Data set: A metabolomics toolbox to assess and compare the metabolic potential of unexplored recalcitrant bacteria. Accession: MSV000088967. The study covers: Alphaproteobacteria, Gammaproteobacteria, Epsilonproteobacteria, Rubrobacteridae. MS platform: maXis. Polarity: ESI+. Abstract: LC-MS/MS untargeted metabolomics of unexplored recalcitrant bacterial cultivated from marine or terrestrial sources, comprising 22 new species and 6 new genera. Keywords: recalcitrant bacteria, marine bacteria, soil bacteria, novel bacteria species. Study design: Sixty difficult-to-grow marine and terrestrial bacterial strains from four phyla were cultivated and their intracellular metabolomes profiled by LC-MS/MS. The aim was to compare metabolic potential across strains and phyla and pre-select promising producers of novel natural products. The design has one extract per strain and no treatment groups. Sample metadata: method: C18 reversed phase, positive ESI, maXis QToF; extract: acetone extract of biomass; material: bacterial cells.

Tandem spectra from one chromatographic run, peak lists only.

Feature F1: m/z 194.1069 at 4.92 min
| m/z | rel. int. |
|---|---|
| 96.9965 | 13 |
| 115.0069 | 11 |
| 116.0489 | 8 |
| 118.0541 | 12 |
| 127.0594 | 34 |
| 136.0649 | 100 |
| 145.0702 | 55 |
| 154.0755 | 7 |
| 155.0385 | 8 |
| 173.0490 | 8 |

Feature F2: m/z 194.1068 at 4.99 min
| m/z | rel. int. |
|---|---|
| 96.9961 | 13 |
| 115.0067 | 11 |
| 116.0489 | 7 |
| 118.0541 | 20 |
| 127.0593 | 46 |
| 136.0647 | 100 |
| 145.0700 | 61 |
| 154.0751 | 7 |
| 155.0380 | 10 |
| 173.0483 | 8 |

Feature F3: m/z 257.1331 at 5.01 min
| m/z | rel. int. |
|---|---|
| 99.0386 | 19 |
| 117.0488 | 10 |
| 139.0729 | 100 |
| 140.0762 | 7 |
| 141.0491 | 23 |
| 159.0594 | 14 |
| 177.0702 | 9 |
| 199.0910 | 20 |
| 217.1009 | 16 |

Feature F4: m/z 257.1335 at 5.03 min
| m/z | rel. int. |
|---|---|
| 99.0385 | 16 |
| 117.0492 | 10 |
| 139.0733 | 100 |
| 140.0765 | 9 |
| 141.0493 | 24 |
| 159.0598 | 14 |
| 177.0707 | 12 |
| 199.0912 | 22 |
| 217.1021 | 22 |

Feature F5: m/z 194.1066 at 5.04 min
| m/z | rel. int. |
|---|---|
| 96.9961 | 12 |
| 115.0069 | 11 |
| 116.0489 | 6 |
| 118.0541 | 22 |
| 127.0593 | 48 |
| 136.0647 | 100 |
| 145.0700 | 61 |
| 154.0750 | 6 |
| 155.0381 | 11 |
| 173.0486 | 7 |

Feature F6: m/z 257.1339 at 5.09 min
| m/z | rel. int. |
|---|---|
| 99.0384 | 16 |
| 117.0489 | 12 |
| 139.0729 | 100 |
| 140.0762 | 9 |
| 141.0492 | 22 |
| 159.0600 | 11 |
| 177.0699 | 13 |
| 199.0908 | 22 |
| 217.1018 | 20 |

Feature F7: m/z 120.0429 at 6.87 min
| m/z | rel. int. |
|---|---|
| 65.0383 | 35 |
| 78.9842 | 6 |
| 92.0495 | 100 |
| 93.0532 | 6 |
| 120.0443 | 74 |

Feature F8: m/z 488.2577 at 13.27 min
| m/z | rel. int. |
|---|---|
| 215.1282 | 11 |
| 488.2586 | 100 |

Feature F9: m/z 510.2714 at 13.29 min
| m/z | rel. int. |
|---|---|
| 215.1273 | 7 |
| 510.2717 | 100 |

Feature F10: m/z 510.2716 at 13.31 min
| m/z | rel. int. |
|---|---|
| 121.0754 | 4 |
| 215.1278 | 13 |
| 510.2714 | 100 |

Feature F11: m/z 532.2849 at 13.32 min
| m/z | rel. int. |
|---|---|
| 215.1286 | 7 |
| 532.2850 | 100 |

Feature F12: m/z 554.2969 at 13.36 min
| m/z | rel. int. |
|---|---|
| 215.1274 | 9 |
| 554.2974 | 100 |

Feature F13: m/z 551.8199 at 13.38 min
| m/z | rel. int. |
|---|---|
| 215.1280 | 100 |
| 549.4856 | 28 |

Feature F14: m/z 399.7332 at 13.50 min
| m/z | rel. int. |
|---|---|
| 110.9756 | 6 |
| 234.1160 | 5 |
| 273.1490 | 33 |
| 282.1543 | 100 |
| 283.1562 | 6 |
| 399.7320 | 22 |

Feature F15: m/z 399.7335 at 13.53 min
| m/z | rel. int. |
|---|---|
| 110.9754 | 7 |
| 273.1487 | 35 |
| 282.1537 | 100 |
| 283.1560 | 6 |
| 399.7318 | 22 |

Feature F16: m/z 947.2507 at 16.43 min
| m/z | rel. int. |
|---|---|
| 149.0597 | 11 |
| 485.1201 | 100 |
| 486.1233 | 33 |
| 487.1251 | 6 |

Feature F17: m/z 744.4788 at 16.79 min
| m/z | rel. int. |
|---|---|
| 195.0030 | 100 |
| 549.4863 | 5 |
| 571.4683 | 5 |
| 575.5020 | 11 |
| 744.4868 | 8 |

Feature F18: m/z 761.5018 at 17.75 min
| m/z | rel. int. |
|---|---|
| 198.9742 | 6 |
| 236.1498 | 5 |
| 761.5010 | 100 |

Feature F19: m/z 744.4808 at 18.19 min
| m/z | rel. int. |
|---|---|
| 195.0028 | 100 |
| 549.4847 | 5 |
| 575.5031 | 18 |
| 744.4844 | 6 |

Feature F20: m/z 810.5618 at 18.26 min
| m/z | rel. int. |
|---|---|
| 84.0807 | 12 |
| 120.9664 | 14 |
| 204.0397 | 42 |
| 262.0821 | 14 |
| 571.4706 | 9 |
| 669.4470 | 18 |
| 670.4499 | 9 |
| 752.5203 | 100 |
| 753.5234 | 47 |
| 754.5267 | 10 |

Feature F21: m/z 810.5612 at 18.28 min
| m/z | rel. int. |
|---|---|
| 84.0806 | 14 |
| 120.9661 | 20 |
| 204.0396 | 53 |
| 262.0816 | 21 |
| 571.4685 | 10 |
| 669.4467 | 17 |
| 670.4469 | 9 |
| 752.5196 | 100 |
| 753.5225 | 46 |
| 754.5262 | 12 |

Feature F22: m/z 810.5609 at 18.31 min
| m/z | rel. int. |
|---|---|
| 84.0804 | 14 |
| 120.9658 | 17 |
| 204.0392 | 47 |
| 262.0808 | 19 |
| 571.4682 | 9 |
| 669.4456 | 17 |
| 752.5181 | 100 |
| 753.5215 | 44 |
| 754.5258 | 11 |
| 792.5479 | 6 |

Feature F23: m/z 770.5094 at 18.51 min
| m/z | rel. int. |
|---|---|
| 195.0035 | 100 |
| 226.9517 | 5 |
| 575.5051 | 4 |
| 576.5076 | 6 |
| 597.4854 | 6 |
| 770.5029 | 10 |

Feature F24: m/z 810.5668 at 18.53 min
| m/z | rel. int. |
|---|---|
| 84.0805 | 13 |
| 120.9663 | 14 |
| 204.0404 | 41 |
| 262.0823 | 17 |
| 571.4716 | 8 |
| 669.4457 | 16 |
| 670.4504 | 7 |
| 752.5222 | 100 |
| 753.5255 | 42 |
| 754.5278 | 11 |

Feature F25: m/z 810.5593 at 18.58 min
| m/z | rel. int. |
|---|---|
| 84.0809 | 12 |
| 120.9663 | 15 |
| 204.0394 | 42 |
| 262.0816 | 15 |
| 571.4689 | 8 |
| 669.4459 | 18 |
| 670.4489 | 7 |
| 752.5194 | 100 |
| 753.5231 | 48 |
| 754.5261 | 14 |

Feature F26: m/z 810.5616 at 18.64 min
| m/z | rel. int. |
|---|---|
| 84.0809 | 14 |
| 120.9664 | 15 |
| 204.0400 | 44 |
| 262.0816 | 18 |
| 571.4680 | 9 |
| 669.4458 | 16 |
| 670.4496 | 9 |
| 752.5193 | 100 |
| 753.5222 | 44 |
| 754.5241 | 10 |

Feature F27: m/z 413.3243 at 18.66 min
| m/z | rel. int. |
|---|---|
| 395.3684 | 11 |
| 413.3244 | 100 |

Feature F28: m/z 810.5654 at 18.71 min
| m/z | rel. int. |
|---|---|
| 84.0808 | 12 |
| 120.9660 | 13 |
| 204.0397 | 45 |
| 262.0821 | 19 |
| 571.4694 | 9 |
| 669.4463 | 18 |
| 752.5201 | 100 |
| 753.5231 | 47 |
| 754.5265 | 11 |
| 792.5507 | 7 |

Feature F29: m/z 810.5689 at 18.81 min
| m/z | rel. int. |
|---|---|
| 84.0809 | 10 |
| 120.9659 | 19 |
| 204.0400 | 45 |
| 262.0817 | 17 |
| 571.4706 | 9 |
| 669.4458 | 18 |
| 752.5202 | 100 |
| 753.5229 | 46 |
| 754.5258 | 11 |
| 792.5510 | 9 |

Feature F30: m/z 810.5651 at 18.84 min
| m/z | rel. int. |
|---|---|
| 84.0808 | 10 |
| 120.9662 | 15 |
| 204.0396 | 43 |
| 262.0822 | 15 |
| 571.4680 | 7 |
| 669.4451 | 16 |
| 752.5197 | 100 |
| 753.5233 | 41 |
| 754.5270 | 10 |
| 792.5504 | 8 |
